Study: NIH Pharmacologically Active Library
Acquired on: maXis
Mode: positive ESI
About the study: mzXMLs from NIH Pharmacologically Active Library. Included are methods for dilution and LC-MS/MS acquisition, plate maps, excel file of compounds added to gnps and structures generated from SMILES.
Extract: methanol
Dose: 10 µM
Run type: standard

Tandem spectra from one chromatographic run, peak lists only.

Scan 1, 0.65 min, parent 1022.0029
943.9804 [100]
944.9933 [44]
923.1029 [39]
467.7292 [38]
941.2783 [37]
566.0499 [36]
945.9677 [36]
676.6910 [35]
748.7181 [32]
944.0929 [31]
723.9027 [30]
946.1697 [30]
801.4899 [29]
735.8073 [27]

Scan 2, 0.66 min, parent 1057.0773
943.9729 [100]
746.6282 [55]
574.9395 [52]
781.7062 [51]
915.3066 [46]
377.8323 [43]
137.0811 [41]
638.0753 [40]
909.0190 [37]
1038.9856 [37]
136.0774 [32]
339.1889 [31]
945.6188 [31]
625.6828 [28]

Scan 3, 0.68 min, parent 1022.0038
943.9890 [100]
944.9847 [39]
801.1514 [31]
536.6840 [28]
100.9972 [28]
833.7910 [27]
711.9727 [26]
707.6934 [25]
369.1700 [24]
698.6368 [23]
825.4670 [23]
969.9359 [23]
909.9668 [23]
496.7603 [22]

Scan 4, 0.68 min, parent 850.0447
808.0019 [100]
820.7333 [28]
328.9739 [27]
229.9567 [26]
545.7919 [22]
547.7325 [20]
234.9697 [19]
264.9959 [19]
299.9245 [19]
776.8831 [18]
267.0117 [17]
503.9592 [17]
563.9585 [17]
695.9932 [17]

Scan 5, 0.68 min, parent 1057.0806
943.9734 [100]
677.9803 [41]
136.0719 [40]
518.6847 [40]
719.2028 [37]
151.0301 [36]
885.9675 [35]
138.9985 [34]
1021.9645 [33]
944.9818 [30]
802.0530 [28]
710.7517 [27]
727.8811 [26]
197.8656 [25]

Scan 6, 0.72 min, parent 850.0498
808.0057 [100]
809.0056 [29]
675.9811 [25]
196.9539 [18]
307.9885 [16]
713.7474 [15]
472.9473 [15]
372.8463 [14]
451.9590 [14]
591.7635 [14]
600.1595 [14]
810.0485 [14]
319.9539 [13]
635.9560 [13]

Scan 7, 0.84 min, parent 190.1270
114.0893 [100]
96.0800 [54]
101.0092 [49]
160.9900 [40]
159.1241 [36]
53.9637 [35]

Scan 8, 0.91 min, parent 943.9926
943.9857 [100]
786.2361 [37]
211.1935 [31]
434.5076 [30]
452.7718 [30]
423.8738 [29]
399.2505 [28]
661.8307 [27]
815.1035 [27]
804.8679 [26]
859.2521 [26]
591.8948 [25]
507.0781 [24]
677.9801 [24]

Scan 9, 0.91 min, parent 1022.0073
943.9892 [100]
945.0029 [50]
135.0056 [33]
666.3596 [32]
287.1244 [31]
528.5011 [31]
485.1750 [30]
574.7195 [28]
759.5667 [28]
1022.0214 [26]
509.9505 [26]
944.9476 [26]
526.4920 [24]
676.6903 [23]

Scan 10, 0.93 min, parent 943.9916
191.1100 [100]
408.0719 [84]
425.3546 [79]
576.1235 [79]
442.4807 [73]
599.4237 [73]
872.5649 [73]
203.0676 [70]
508.0155 [68]
935.5590 [68]
830.0367 [61]
361.8983 [59]
684.7968 [59]
432.8997 [57]

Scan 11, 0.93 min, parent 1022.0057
943.9969 [100]
388.4010 [30]
101.0034 [24]
903.7875 [22]
526.9902 [22]
528.4762 [20]
774.6492 [20]
640.1833 [19]
1006.9472 [19]
292.8899 [16]
721.1259 [16]
790.6404 [15]
944.9795 [15]
1006.0253 [15]

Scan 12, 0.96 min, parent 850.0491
807.9940 [100]
808.9905 [52]
808.9554 [41]
675.9660 [26]
563.9649 [24]
534.1695 [24]
532.3770 [22]
283.0215 [21]
246.9750 [21]
523.9333 [21]
431.9559 [20]
175.9886 [18]
515.9550 [18]
451.9296 [18]

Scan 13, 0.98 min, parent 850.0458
808.0047 [100]
808.9881 [21]
391.9428 [21]
592.0103 [17]
563.9752 [17]
431.9385 [14]
451.9568 [14]
579.7210 [14]
175.9912 [13]
228.9104 [13]
299.9243 [13]
388.9971 [13]
562.6874 [13]
605.1038 [13]

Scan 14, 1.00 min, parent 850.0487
807.9978 [100]
809.0049 [79]
675.9908 [40]
695.9875 [34]
357.9446 [32]
452.9318 [28]
185.9477 [26]
655.8942 [25]
673.9696 [25]
245.9313 [24]
655.9653 [24]
807.7104 [24]
574.0325 [22]
675.7741 [22]

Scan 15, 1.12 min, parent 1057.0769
943.9875 [100]
136.0759 [50]
944.9894 [43]
138.0567 [33]
524.4751 [31]
135.0032 [25]
321.9326 [25]
719.0740 [25]
904.0078 [23]
107.9723 [21]
138.0193 [21]
934.2129 [21]
441.7854 [21]
1039.9208 [20]

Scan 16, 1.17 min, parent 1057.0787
943.9915 [100]
136.0736 [38]
944.9899 [33]
547.5322 [32]
523.4232 [25]
139.0431 [24]
890.1429 [24]
848.7539 [22]
135.0010 [21]
562.2110 [21]
137.0764 [19]
712.8810 [19]
397.8361 [19]
720.5272 [18]

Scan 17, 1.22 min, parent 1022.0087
943.9852 [100]
944.9825 [85]
144.9650 [59]
415.1664 [40]
519.5052 [40]
101.0052 [36]
395.2400 [35]
599.1066 [32]
596.7803 [30]
945.0548 [30]
944.9382 [24]
576.0896 [23]
632.4312 [23]
896.0073 [22]

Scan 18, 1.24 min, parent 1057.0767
943.9917 [100]
136.0749 [74]
944.9518 [34]
107.9703 [30]
945.0857 [25]
883.0195 [24]
392.3845 [23]
863.4990 [21]
708.8798 [20]
945.0109 [20]
535.6470 [19]
737.6434 [19]
945.9854 [19]
977.9484 [19]

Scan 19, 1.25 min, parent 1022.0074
943.9774 [100]
562.9521 [50]
512.3220 [45]
519.4963 [44]
532.5009 [43]
132.9897 [40]
583.7826 [37]
483.3794 [35]
872.5234 [34]
621.9442 [30]
533.8336 [29]
851.8995 [28]
135.0056 [28]
946.9896 [26]

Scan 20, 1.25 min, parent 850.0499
807.9962 [100]
808.9934 [23]
176.9881 [23]
472.9647 [20]
696.0193 [20]
236.9508 [19]
675.9658 [19]
328.9558 [18]
357.9561 [18]
807.7221 [18]
383.8485 [18]
448.4582 [18]
622.0831 [18]
658.5579 [18]

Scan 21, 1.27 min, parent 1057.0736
944.0000 [100]
136.0707 [67]
922.0502 [39]
317.1760 [38]
1039.9792 [37]
547.5088 [36]
71.9489 [34]
787.7269 [34]
776.7386 [33]
67.9165 [30]
796.8586 [30]
1037.9712 [30]
137.0297 [29]
139.0407 [29]

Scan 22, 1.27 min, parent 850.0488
808.0067 [100]
315.3814 [47]
389.0482 [38]
543.9522 [36]
675.3656 [33]
509.9596 [31]
135.0033 [30]
759.0732 [30]
193.9960 [29]
272.9241 [29]
503.9904 [28]
808.9996 [27]
349.9616 [26]
451.9413 [26]

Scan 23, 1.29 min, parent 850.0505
808.0007 [100]
675.9924 [37]
655.9911 [33]
175.9855 [24]
369.9618 [23]
319.9396 [22]
153.9893 [22]
808.9792 [22]
718.0394 [21]
635.9698 [20]
101.9937 [19]
695.9719 [19]
234.9879 [18]
308.9602 [18]

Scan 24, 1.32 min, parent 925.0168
922.0102 [100]
923.0142 [34]
789.9920 [14]
677.9747 [9]
565.9703 [4]
790.9754 [3]
229.9268 [3]
433.9413 [2]
321.9279 [2]
319.9378 [2]
566.9496 [2]
291.9334 [2]
247.9317 [2]
454.9651 [2]

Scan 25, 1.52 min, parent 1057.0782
943.9963 [100]
140.0682 [26]
136.0755 [23]
137.0694 [21]
693.9940 [21]
154.9615 [20]
583.7826 [18]
687.9252 [18]
945.0415 [18]
941.8701 [17]
154.0783 [16]
724.9736 [15]
736.5087 [14]
709.4893 [14]

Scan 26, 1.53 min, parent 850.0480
808.0051 [100]
171.9956 [22]
286.8885 [22]
411.9487 [21]
458.1068 [21]
451.9422 [18]
806.6986 [18]
317.9292 [15]
421.8848 [15]
674.3110 [15]
513.9406 [14]
583.9457 [14]
491.7778 [14]
800.6444 [14]

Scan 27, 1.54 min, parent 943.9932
943.9936 [100]
134.9963 [22]
403.9969 [20]
507.5038 [17]
517.8099 [17]
255.1138 [16]
314.8089 [15]
403.1253 [15]
580.1716 [15]
903.0150 [15]
731.7036 [15]
746.5186 [15]
887.5375 [14]
776.5830 [13]

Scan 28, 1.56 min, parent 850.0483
808.0002 [100]
809.0010 [36]
471.9498 [23]
319.9238 [23]
544.3278 [22]
153.0079 [20]
563.9882 [20]
254.9693 [19]
809.9850 [18]
381.9322 [17]
196.9650 [17]
350.9153 [17]
578.9689 [17]
416.9729 [16]

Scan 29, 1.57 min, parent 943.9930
943.9803 [100]
325.7650 [29]
172.0685 [28]
762.2233 [24]
658.9711 [23]
872.2521 [23]
487.1363 [21]
675.7582 [21]
541.5450 [20]
598.7458 [17]
941.0141 [16]
567.0295 [16]
603.6503 [15]
840.5681 [15]

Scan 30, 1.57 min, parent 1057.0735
943.9946 [100]
136.0764 [38]
856.4941 [21]
889.6254 [20]
863.6853 [18]
201.0332 [17]
539.1577 [17]
732.3439 [17]
879.9754 [17]
452.9451 [16]
521.8937 [16]
133.9715 [15]
801.0941 [15]
944.9760 [15]

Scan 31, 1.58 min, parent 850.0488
807.9862 [100]
809.0039 [23]
646.0980 [19]
572.7787 [19]
174.0426 [17]
810.0138 [16]
347.9911 [15]
478.8300 [15]
453.1230 [15]
245.9374 [14]
655.9507 [13]
675.9973 [13]
359.9467 [12]
551.9836 [12]

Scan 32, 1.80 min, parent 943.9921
943.9944 [100]
451.4815 [33]
260.1675 [24]
697.8155 [24]
704.2181 [24]
438.1075 [20]
649.6696 [20]
797.7064 [20]
644.6418 [19]
499.0024 [18]
941.9545 [17]
498.4779 [17]
655.6593 [17]
763.8506 [17]

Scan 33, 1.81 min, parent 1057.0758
944.0042 [100]
136.0742 [56]
716.2480 [23]
411.8836 [21]
596.7506 [20]
148.9701 [19]
330.2563 [19]
944.1121 [19]
944.9720 [19]
643.8941 [18]
945.0181 [18]
709.5840 [16]
845.7115 [16]
975.9504 [16]

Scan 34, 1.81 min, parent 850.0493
808.0003 [100]
808.9882 [42]
431.9554 [28]
433.8271 [24]
676.9767 [23]
359.9451 [17]
471.9821 [17]
543.9687 [17]
749.4467 [17]
313.2216 [16]
480.0066 [15]
580.1670 [15]
675.9824 [14]
810.0444 [14]

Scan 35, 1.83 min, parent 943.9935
943.9892 [100]
395.4851 [34]
514.8564 [23]
479.4444 [22]
837.3859 [22]
527.8123 [21]
549.9094 [20]
197.1969 [19]
577.8582 [19]
877.3856 [19]
886.4880 [18]
902.0281 [18]
479.7800 [17]
568.8510 [16]

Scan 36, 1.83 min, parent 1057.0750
136.0738 [100]
943.9706 [82]
944.0056 [79]
99.0187 [25]
159.0036 [23]
132.1120 [23]
559.8486 [23]
300.3759 [22]
515.8279 [22]
762.6631 [21]
134.9616 [21]
868.7817 [21]
696.8486 [20]
995.9049 [19]

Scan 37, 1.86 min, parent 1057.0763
943.9885 [100]
503.7936 [57]
944.9662 [55]
563.9723 [45]
136.0707 [40]
944.7609 [34]
766.0034 [28]
658.3635 [26]
1050.8931 [26]
630.7853 [25]
833.3996 [24]
647.6879 [22]
784.7688 [21]
946.0032 [21]

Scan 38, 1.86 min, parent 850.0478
807.9993 [100]
809.0102 [31]
320.9229 [18]
459.6669 [16]
515.7693 [16]
249.9049 [16]
299.9227 [16]
481.9493 [15]
569.9767 [15]
497.9229 [15]
543.9749 [15]
655.9617 [15]
571.4460 [13]
193.9903 [12]

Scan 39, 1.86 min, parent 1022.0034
944.0012 [100]
702.6138 [32]
198.9869 [31]
790.9755 [23]
637.7678 [21]
944.9843 [20]
101.0032 [18]
995.9806 [18]
609.7491 [17]
898.0099 [17]
957.6516 [17]
1021.9956 [17]
834.2272 [15]
945.1525 [13]

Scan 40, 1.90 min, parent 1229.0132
1229.0101 [100]
267.9944 [59]
840.1177 [57]
507.8577 [52]
1127.1290 [51]
126.0253 [48]
741.9407 [48]
1097.9991 [48]
331.9258 [46]
865.7452 [46]
307.2306 [44]
601.8177 [44]
740.9652 [43]
628.0036 [42]

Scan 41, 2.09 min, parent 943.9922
943.9846 [100]
452.0096 [40]
451.4808 [32]
422.3343 [29]
901.9865 [29]
573.0552 [28]
776.9545 [28]
398.9879 [26]
507.4813 [25]
524.7578 [24]
336.9525 [23]
537.6661 [23]
563.0651 [21]
883.0012 [21]

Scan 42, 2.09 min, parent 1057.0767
943.9911 [100]
136.0724 [57]
945.0145 [48]
944.9631 [36]
946.0085 [27]
361.2772 [24]
362.0191 [23]
363.8618 [22]
176.9774 [20]
703.0253 [20]
685.1868 [19]
829.3594 [19]
460.0809 [18]
800.5424 [18]

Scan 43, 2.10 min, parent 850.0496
808.0016 [100]
406.8782 [27]
356.8533 [25]
359.2448 [25]
788.0394 [25]
711.0642 [23]
471.9563 [22]
737.4375 [22]
655.9897 [22]
808.9979 [22]
299.9277 [21]
388.9782 [21]
245.9281 [19]
481.9492 [19]

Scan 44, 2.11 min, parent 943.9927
943.9951 [100]
433.4836 [22]
786.6492 [20]
862.3763 [20]
542.1339 [20]
349.0091 [19]
451.4895 [19]
595.1721 [19]
498.4848 [18]
676.6801 [17]
644.0311 [16]
940.8676 [15]
924.6085 [14]
386.2347 [13]

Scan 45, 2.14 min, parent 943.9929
943.9844 [100]
368.9020 [40]
348.8817 [39]
624.0650 [37]
451.4724 [36]
442.9828 [35]
565.9449 [35]
901.9642 [35]
553.8231 [34]
782.4565 [34]
150.9664 [32]
531.7660 [32]
557.6517 [32]
639.9309 [30]

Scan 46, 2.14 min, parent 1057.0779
943.9892 [100]
136.0719 [54]
137.0762 [52]
678.0005 [38]
136.9341 [33]
115.1056 [29]
944.9992 [28]
946.0093 [28]
943.7701 [25]
63.0216 [25]
627.9841 [23]
727.7571 [23]
543.9563 [22]
674.1710 [22]

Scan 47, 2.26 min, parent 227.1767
114.0918 [100]
96.0780 [32]
71.9911 [18]
138.9608 [17]
221.2427 [16]
97.0638 [16]
50.9654 [15]
185.0612 [13]
101.9454 [13]
115.0906 [12]
72.0890 [8]
147.9419 [7]
210.0986 [3]

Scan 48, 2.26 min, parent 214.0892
136.0732 [100]
54.9477 [38]
183.0899 [33]
170.1342 [31]
101.0011 [29]
174.9787 [29]
155.0853 [28]

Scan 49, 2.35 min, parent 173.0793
138.9514 [100]
156.9598 [55]
109.9856 [40]
87.8686 [32]

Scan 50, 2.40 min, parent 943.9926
943.9894 [100]
386.4732 [24]
390.8797 [20]
172.0320 [19]
507.5022 [19]
454.9426 [19]
343.2216 [18]
902.0028 [18]
394.9037 [18]
894.3041 [17]
489.9036 [15]
659.7074 [14]
902.9613 [14]
639.1409 [14]

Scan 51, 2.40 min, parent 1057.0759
943.9904 [100]
136.0732 [72]
944.9942 [36]
789.9871 [31]
240.1323 [26]
913.9874 [21]
141.0829 [20]
1038.9780 [20]
475.8299 [19]
654.8904 [18]
383.9224 [17]
395.0659 [17]
573.1745 [17]
784.4066 [17]

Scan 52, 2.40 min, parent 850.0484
808.0056 [100]
563.9709 [25]
809.0164 [24]
413.9101 [21]
407.1313 [18]
451.9420 [18]
614.9205 [17]
807.4616 [17]
257.9573 [17]
348.9681 [15]
573.1459 [15]
809.9915 [15]
281.0326 [15]
335.0081 [15]

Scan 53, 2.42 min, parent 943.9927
943.9898 [100]
386.9782 [20]
377.9751 [18]
247.1345 [16]
424.8291 [15]
775.3358 [14]
658.9971 [13]
902.0776 [13]
681.7841 [13]
758.5851 [13]
801.1229 [13]
829.9846 [12]
790.0020 [11]
604.8445 [11]

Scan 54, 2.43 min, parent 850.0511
808.0035 [100]
431.9268 [37]
808.9954 [31]
245.9313 [24]
498.0074 [19]
656.0523 [19]
635.9648 [19]
317.9420 [18]
677.9749 [18]
740.0020 [18]
806.0484 [18]
663.5830 [17]
583.9940 [16]
728.1118 [16]

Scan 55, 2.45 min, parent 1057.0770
943.9844 [100]
136.0728 [99]
698.1683 [32]
522.8994 [29]
946.0007 [28]
945.0151 [27]
137.0856 [24]
142.0490 [22]
1039.9532 [22]
227.0023 [21]
835.8320 [21]
922.0560 [21]
693.1445 [20]
724.6089 [20]

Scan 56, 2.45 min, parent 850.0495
807.9995 [100]
809.0137 [24]
675.9876 [21]
563.9832 [20]
808.9750 [19]
659.0174 [18]
297.9285 [15]
281.9843 [15]
543.9843 [14]
563.9715 [14]
635.9848 [14]
720.0247 [14]
227.9238 [14]
515.9502 [14]

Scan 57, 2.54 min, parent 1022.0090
944.0055 [100]
944.9790 [39]
945.1034 [34]
526.5009 [33]
531.9863 [33]
618.8008 [31]
101.0072 [28]
1002.7505 [28]
1005.9106 [27]
451.5019 [26]
781.1988 [25]
538.8990 [24]
416.8184 [21]
943.3176 [20]

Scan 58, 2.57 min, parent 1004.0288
510.4985 [100]
670.8105 [100]
944.9622 [91]
700.0464 [86]
670.7075 [75]
921.9948 [75]
229.9715 [73]
845.9719 [66]
881.9365 [64]
886.6655 [61]
651.9289 [59]
291.1277 [57]
943.0237 [57]
539.7724 [55]

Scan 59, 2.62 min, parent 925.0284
922.0120 [100]
923.0135 [29]
789.9968 [14]
677.9857 [10]
565.9632 [6]
790.9933 [5]
250.9120 [4]
454.9340 [3]
657.9678 [3]
299.9245 [2]
229.9265 [2]
543.9510 [2]
678.9601 [2]
451.9589 [2]

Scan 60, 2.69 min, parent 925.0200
922.0102 [100]
923.0134 [34]
789.9913 [15]
565.9579 [8]
677.9769 [7]
678.9659 [5]
790.9872 [4]
454.9357 [4]
321.9311 [3]
245.9268 [3]
566.9557 [3]
453.9429 [3]
250.9103 [3]
247.9348 [3]

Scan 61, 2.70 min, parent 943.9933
943.9937 [100]
684.8998 [34]
902.0089 [33]
433.9638 [30]
212.0474 [25]
323.0905 [24]
269.0870 [24]
872.4870 [24]
460.4991 [23]
565.9682 [23]
804.7089 [23]
849.0891 [22]
460.8365 [21]
413.2540 [20]

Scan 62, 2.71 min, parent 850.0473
807.9927 [100]
563.1403 [25]
808.9987 [22]
629.8704 [20]
387.4673 [20]
274.2142 [20]
677.0209 [20]
175.9884 [19]
585.0039 [19]
794.9261 [18]
313.0067 [18]
502.8867 [18]
588.7213 [18]
481.8484 [17]

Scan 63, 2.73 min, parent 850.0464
807.9930 [100]
431.9594 [24]
675.9760 [23]
699.2251 [20]
466.8032 [19]
452.9237 [18]
226.9871 [16]
676.0580 [16]
432.9238 [15]
422.9846 [15]
655.0222 [15]
809.0079 [15]
349.9984 [14]
424.8574 [14]

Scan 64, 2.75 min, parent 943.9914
943.9927 [100]
508.0147 [38]
451.4975 [34]
82.0395 [33]
715.8804 [33]
587.9200 [32]
462.0893 [31]
689.7265 [31]
464.2653 [30]
160.9192 [29]
457.7910 [29]
482.4822 [28]
439.8881 [27]
442.4800 [27]

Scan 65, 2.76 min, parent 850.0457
808.0026 [100]
809.0081 [25]
250.9725 [15]
650.1464 [15]
249.0465 [14]
288.0017 [14]
227.9387 [14]
175.9911 [14]
655.9702 [14]
808.3000 [14]
670.3158 [13]
813.0641 [13]
809.9884 [13]
451.9586 [12]

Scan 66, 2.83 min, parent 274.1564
188.1098 [100]
234.9481 [55]
159.0680 [52]
147.0645 [44]
146.0613 [43]
174.0898 [40]
48.9816 [36]
144.8451 [36]
68.8793 [33]
132.0777 [32]
190.0851 [30]
132.0456 [30]
134.1051 [29]
171.1250 [29]

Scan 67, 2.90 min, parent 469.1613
284.0555 [100]
225.9873 [86]
215.9958 [74]
294.0609 [55]
96.9893 [48]
124.9641 [47]
197.9766 [47]
175.9251 [46]
197.9879 [46]
165.9520 [44]
425.1448 [44]
190.9859 [40]
296.0590 [38]
194.9200 [37]

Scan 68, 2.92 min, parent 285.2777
136.0645 [100]
105.0739 [46]
205.1265 [46]
218.8719 [46]
118.0734 [44]
125.0954 [42]
137.0690 [39]
159.0714 [39]
119.0308 [39]
194.8784 [35]
69.9156 [32]
134.1051 [31]
138.0672 [31]
204.1241 [31]

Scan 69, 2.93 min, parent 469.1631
284.0560 [100]
286.0571 [100]
225.9934 [94]
215.9971 [81]
197.9849 [64]
247.0936 [53]
296.0445 [50]
217.9885 [46]
196.9426 [42]
341.0052 [38]
171.9041 [32]
295.0497 [32]
295.0838 [32]
188.9799 [31]

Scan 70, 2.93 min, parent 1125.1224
204.1244 [100]
205.1325 [21]
136.0737 [11]
91.8588 [11]
136.0569 [11]
209.0786 [10]
777.0209 [10]
197.2416 [9]
201.0868 [9]
569.7723 [9]
589.8376 [9]
125.9048 [8]
147.0814 [8]
635.1315 [8]

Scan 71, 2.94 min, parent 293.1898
202.1086 [100]
145.0484 [93]
102.0922 [60]
123.1184 [47]
99.0436 [46]
59.9042 [37]
146.0587 [32]
174.8471 [31]
234.1355 [30]
175.0946 [27]
105.0943 [27]
127.0059 [27]
178.0965 [25]
203.1042 [25]

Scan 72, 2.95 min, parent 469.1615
215.9949 [100]
284.0585 [81]
225.9904 [67]
286.0566 [63]
294.0542 [58]
227.9860 [48]
78.9080 [39]
101.1112 [39]
257.1236 [38]
200.9741 [37]
287.0636 [36]
113.8513 [34]
199.9848 [32]
216.9955 [32]

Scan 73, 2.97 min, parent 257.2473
145.0507 [100]
93.0856 [66]
123.1176 [58]
242.1917 [58]
129.1118 [55]
128.1006 [53]
174.0978 [52]
168.9136 [49]
102.0909 [47]
162.1283 [47]
168.0843 [47]
188.0870 [47]
202.1073 [46]
199.9145 [45]

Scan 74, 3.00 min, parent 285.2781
136.0616 [100]
204.1251 [91]
205.1270 [50]
202.1050 [49]
183.1142 [43]
119.0405 [34]
203.0986 [34]
158.0664 [33]
138.0573 [32]
181.1025 [30]
145.0489 [30]
93.9035 [28]
174.1162 [27]
167.0666 [27]

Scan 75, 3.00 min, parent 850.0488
807.9919 [100]
809.0073 [17]
239.1093 [16]
281.1492 [16]
431.9490 [16]
575.0771 [15]
236.1150 [15]
246.9373 [15]
318.9079 [14]
344.0516 [13]
409.0048 [13]
657.0009 [13]
563.9656 [13]
620.7480 [13]

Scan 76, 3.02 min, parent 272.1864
160.0745 [100]
161.0834 [90]
176.1059 [39]
173.0845 [33]
186.0911 [27]
174.0932 [27]
159.0642 [17]
172.0712 [17]
143.0709 [16]
147.0656 [16]
170.0927 [14]
144.0558 [13]
102.0902 [12]
159.9286 [12]

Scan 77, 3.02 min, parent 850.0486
807.9999 [100]
809.0261 [48]
768.4684 [30]
175.0314 [28]
810.0169 [27]
529.7256 [25]
284.2011 [24]
285.1862 [24]
248.9116 [23]
256.9705 [23]
453.9116 [23]
521.1531 [23]
296.8816 [23]
443.0289 [22]

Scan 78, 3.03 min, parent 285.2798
136.0620 [100]
137.0653 [85]
205.1261 [72]
145.0503 [57]
204.1261 [35]
203.1071 [31]
138.0707 [22]
136.9924 [20]
143.0949 [20]
202.1382 [20]
201.9232 [20]
97.0677 [19]
108.0820 [19]
206.0821 [19]

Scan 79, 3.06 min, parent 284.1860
145.0492 [100]
202.1065 [86]
136.0618 [33]
203.1165 [31]
123.1180 [26]
137.0763 [21]
165.1351 [19]
102.1032 [17]
147.0500 [16]
156.1057 [16]
83.1066 [15]
101.0272 [15]
106.9407 [15]
119.0358 [14]

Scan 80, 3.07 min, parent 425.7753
202.1064 [100]
184.1339 [34]
285.1870 [33]
284.6848 [30]
284.1851 [27]
285.6867 [27]
324.2144 [26]
245.1478 [23]
54.0778 [21]
127.0778 [21]
230.0833 [20]
282.1146 [20]
197.0712 [19]
225.1708 [19]

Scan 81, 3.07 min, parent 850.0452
808.0047 [100]
808.9698 [83]
675.9832 [62]
769.4751 [45]
342.8824 [44]
228.1162 [41]
247.0937 [40]
477.2159 [40]
452.9665 [39]
510.9982 [38]
161.0380 [36]
487.2903 [36]
565.9924 [36]
148.9265 [35]

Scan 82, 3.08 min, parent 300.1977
202.1079 [100]
102.0934 [65]
145.0491 [47]
123.1181 [39]
159.0664 [25]
99.0428 [20]
126.0500 [18]
128.1075 [18]
140.1482 [17]
110.0921 [17]
203.1136 [16]
216.1224 [14]
98.9316 [14]
62.0599 [12]

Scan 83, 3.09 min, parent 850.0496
808.0062 [100]
809.0076 [24]
655.9683 [20]
228.9164 [19]
608.0006 [19]
469.0940 [18]
149.9459 [18]
676.0378 [17]
259.1254 [16]
543.9423 [16]
523.9876 [16]
203.0702 [15]
482.0366 [15]
319.9359 [15]

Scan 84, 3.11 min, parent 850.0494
808.0004 [100]
808.9958 [31]
675.9885 [24]
769.4551 [22]
563.9515 [22]
458.1360 [21]
206.9629 [19]
203.1127 [18]
523.9646 [18]
219.1133 [17]
456.9355 [17]
568.9031 [17]
261.0704 [16]
452.9366 [16]

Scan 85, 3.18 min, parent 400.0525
216.1232 [100]
174.0903 [71]
186.0940 [51]
271.0922 [43]
187.0949 [38]
215.1178 [33]
134.0610 [32]
173.0849 [31]
217.1256 [29]
201.1008 [26]
133.9853 [25]
164.9202 [24]
302.1895 [23]
136.0750 [22]

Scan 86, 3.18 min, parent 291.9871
197.9410 [100]
143.0938 [86]
196.0721 [52]
156.9547 [48]
102.0883 [45]
245.1639 [45]
187.0837 [44]
199.9401 [43]
161.0858 [42]
184.9555 [42]
200.9457 [42]
195.0720 [41]
202.1126 [41]
159.0788 [40]

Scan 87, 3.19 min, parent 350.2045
202.1082 [100]
63.8983 [60]
145.0515 [49]
123.1142 [40]
298.1929 [31]
159.0670 [30]
274.8738 [30]
93.0549 [27]
143.0897 [27]
102.0942 [26]
175.0207 [26]
115.0671 [25]
124.1200 [24]
110.0941 [24]

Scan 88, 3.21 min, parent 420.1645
293.0752 [100]
217.0910 [60]
251.0668 [54]
281.0798 [54]
322.0855 [46]
265.0861 [43]
280.0722 [41]
295.1008 [41]
299.1172 [40]
218.1098 [37]
212.0851 [37]
355.1075 [36]
115.0778 [35]
139.0523 [35]

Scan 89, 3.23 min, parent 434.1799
293.0815 [100]
322.0822 [46]
354.1086 [40]
265.0845 [36]
339.0883 [33]
294.0893 [27]
311.0862 [26]
296.1057 [25]
371.1154 [24]
355.1081 [22]
307.0618 [21]
264.0643 [19]
353.1016 [19]
323.0940 [19]

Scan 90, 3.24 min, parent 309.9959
155.9497 [100]
199.9394 [59]
153.9491 [52]
167.0701 [45]
197.9396 [40]
201.9383 [40]
273.9779 [37]
214.9558 [28]
92.0493 [27]
108.0467 [26]
195.0734 [25]
131.8902 [25]
156.9517 [25]
157.9840 [24]

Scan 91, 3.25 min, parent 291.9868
155.9491 [100]
199.9362 [53]
166.0647 [50]
218.9720 [49]
200.9445 [42]
156.9539 [42]
195.0683 [41]
202.1031 [35]
168.0931 [31]
153.9491 [31]
99.0419 [29]
272.9839 [29]
145.0485 [28]
143.0988 [28]
